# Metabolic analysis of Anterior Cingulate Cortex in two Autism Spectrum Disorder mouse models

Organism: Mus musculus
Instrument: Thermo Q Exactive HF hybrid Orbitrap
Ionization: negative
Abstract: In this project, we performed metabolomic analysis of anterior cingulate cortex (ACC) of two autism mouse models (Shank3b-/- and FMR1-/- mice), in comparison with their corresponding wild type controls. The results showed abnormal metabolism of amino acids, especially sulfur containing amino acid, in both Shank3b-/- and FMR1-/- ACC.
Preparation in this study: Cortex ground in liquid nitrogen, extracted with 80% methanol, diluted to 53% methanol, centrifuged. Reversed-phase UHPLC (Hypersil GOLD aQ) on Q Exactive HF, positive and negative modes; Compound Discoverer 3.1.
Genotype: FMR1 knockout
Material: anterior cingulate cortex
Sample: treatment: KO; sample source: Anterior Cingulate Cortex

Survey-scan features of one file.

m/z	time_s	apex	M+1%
116.9527	594	1.7e5	-
235.0399	595	1.7e5	-
236.0380	595	1.3e5	-
235.9065	596	1.3e5	-
1185.5447	597	1.3e5	-
236.0421	598	1.3e5	-
115.9446	599	2.3e5	-
116.9528	599	1.7e5	-
173.1188	599	2.7e5	-
115.8994	599	2.9e5	-
116.9069	599	2.0e5	-
115.9163	599	1.3e5	-
297.1352	600	1.2e5	-
236.0391	600	1.4e5	-
977.4541	601	1.4e5	-
976.4513	601	1.4e5	141
199.1345	601	1.7e5	-
1436.9441	602	2.0e5	26
977.1194	602	1.5e5	-
1437.2775	602	1.6e5	-
115.9164	603	1.6e5	-
115.9445	603	2.5e5	-
115.8980	603	2.7e5	-
116.9056	603	1.9e5	-
115.9165	603	1.4e5	-
235.9091	604	1.3e5	-
116.9528	604	1.6e5	-
241.0737	604	1.3e5	-
236.0423	604	1.2e5	-
228.1611	605	5.3e5	15
221.0825	605	2.2e5	-
391.6989	606	2.1e5	40
434.1979	608	2.1e5	-
235.9098	608	1.2e5	-
165.0414	610	4.5e5	-
149.0100	610	2.5e5	-
129.0926	610	1.0e6	7
853.0861	611	2.1e5	112
570.1695	611	1.3e5	36
1394.2282	611	1.7e5	-
1045.1713	611	1.5e5	69
1375.2543	611	1.3e5	-
1393.5622	612	1.9e5	70
115.9163	612	1.5e5	-
115.8993	612	2.9e5	-
116.9057	612	1.9e5	-
1393.8954	612	2.0e5	53
116.9323	612	1.7e5	-
115.9442	614	3.1e5	-
236.0382	614	1.4e5	-
236.0419	616	1.3e5	-
115.9168	617	1.5e5	-
235.9108	617	1.2e5	-
116.9071	618	1.9e5	-
163.0770	618	1.3e5	-
115.9441	619	2.9e5	-
115.9166	619	1.4e5	-
116.9516	619	2.0e5	-
115.9267	620	1.3e5	-
141.0926	620	1.7e5	-
115.9164	620	1.5e5	-
116.9526	621	1.7e5	-
1184.5540	623	2.0e5	-
265.1122	623	1.4e5	-
1183.5514	623	1.3e5	155
1184.8878	623	1.2e5	-
115.8981	624	3.0e5	-
1184.2205	624	2.4e5	21
115.9443	625	3.1e5	-
962.4997	625	1.2e5	110
819.0911	625	3.1e5	131
115.8990	626	3.1e5	-
472.2388	626	1.6e5	-
820.0940	627	2.0e5	-
1229.1390	627	1.3e5	138
235.9087	627	1.2e5	-
116.9318	627	1.9e5	-
500.2087	627	1.3e5	-
274.0491	627	1.3e5	-
115.9162	629	1.7e5	-
223.0288	629	1.5e5	-
236.0426	629	1.2e5	-
115.8982	629	3.3e5	-
1074.8545	629	1.6e5	-
115.9233	630	3.0e5	-
116.9332	630	1.9e5	-
115.9167	630	1.3e5	-
369.2290	630	5.8e5	24
115.9442	632	3.1e5	-
116.9523	632	1.9e5	-
115.9236	633	2.7e5	-
116.9323	633	1.7e5	-
230.8700	633	9.4e5	-
301.1598	633	2.1e5	18
115.9173	634	1.3e5	-
1285.6473	635	2.0e5	87
198.8649	635	5.0e5	-
115.9163	635	1.5e5	-
1285.3971	635	1.2e5	189
116.9320	636	1.4e5	-
1250.9252	637	3.2e5	42
1251.2596	637	2.4e5	27
1250.2568	637	1.5e5	-
937.6917	638	1.4e5	57
115.9430	638	3.1e5	-
1250.5915	638	2.9e5	59
115.9161	638	1.7e5	-
937.9426	639	1.2e5	-
1297.8647	639	1.2e5	50
1298.1154	639	1.3e5	-
243.1607	640	6.6e5	15
201.1501	640	2.3e5	-
1298.3681	640	1.2e5	-
116.9069	640	1.8e5	-
115.9163	640	1.4e5	-
115.9231	641	3.0e5	-
236.0378	641	1.2e5	-
200.1741	641	1.5e5	-
115.8985	643	3.2e5	-
173.1188	643	2.9e5	-
116.9057	643	2.1e5	-
498.1930	643	1.8e5	28
115.9250	645	2.1e5	-
116.9329	645	1.3e5	-
115.9441	646	3.2e5	-
116.9516	646	2.0e5	-
295.1228	646	1.4e5	-
255.0702	647	2.1e5	-
318.0788	648	2.1e5	-
353.0144	648	1.8e5	-
115.8978	649	2.9e5	-
413.0359	649	1.4e5	-
336.0012	649	1.2e5	-
236.0756	649	2.9e5	-
115.9161	649	1.6e5	-
115.9428	649	3.1e5	-
231.8700	649	2.3e5	-
342.1016	649	1.2e5	-
201.8595	650	1.0e6	-
232.9350	651	1.5e5	-
185.1187	651	1.8e5	-
223.0288	652	2.8e5	-
215.1196	652	1.8e5	-
259.1093	652	1.1e6	15
293.0974	652	7.4e5	17
247.1094	652	1.9e5	-
115.9161	652	1.4e5	-
255.1606	652	1.2e5	-
115.9443	653	3.2e5	-
116.9524	653	2.0e5	-
213.1502	653	1.9e5	-
115.8994	653	2.7e5	-
160.9732	653	1.2e5	-
115.8982	656	3.3e5	-
116.9061	656	2.2e5	-
202.0912	657	9.0e5	11
115.9163	657	1.5e5	-
236.0968	657	1.5e5	-
202.8579	657	2.7e5	-
177.0926	659	4.4e5	12
115.9430	660	3.3e5	-
160.9726	660	1.2e5	-
116.9511	660	2.0e5	-
923.8554	660	1.8e5	-
769.7110	660	1.5e5	-
193.0874	660	1.3e5	-
1155.0710	660	2.7e5	-
769.2101	660	2.3e5	81
769.3775	660	2.2e5	-
1154.0680	660	1.4e5	-
1313.6301	660	1.4e5	-
1154.5698	661	4.2e5	-
1154.3192	661	3.0e5	100
923.4543	661	2.4e5	-
923.6547	661	2.7e5	-
923.2535	661	2.3e5	-
659.1793	661	1.7e5	-
659.4653	661	1.6e5	-
115.9165	661	1.5e5	-
659.3224	661	1.5e5	-
115.9269	661	1.6e5	-
769.8771	661	1.2e5	-
116.9328	663	1.5e5	-
187.1344	663	1.3e5	-
115.9163	664	1.6e5	-
367.2132	664	1.6e5	-
115.9431	666	3.3e5	-
222.0777	666	2.2e5	-
115.9170	666	1.7e5	-
1371.3752	667	2.0e5	-
116.9053	668	2.0e5	-
160.8981	668	1.2e5	-
1371.1235	668	1.7e5	145
115.9435	669	3.5e5	-
116.9518	669	2.2e5	-
160.9730	669	1.2e5	-
115.9268	669	1.4e5	-
1372.3731	669	1.2e5	-
1371.8750	670	2.4e5	-
353.2342	671	3.4e5	23
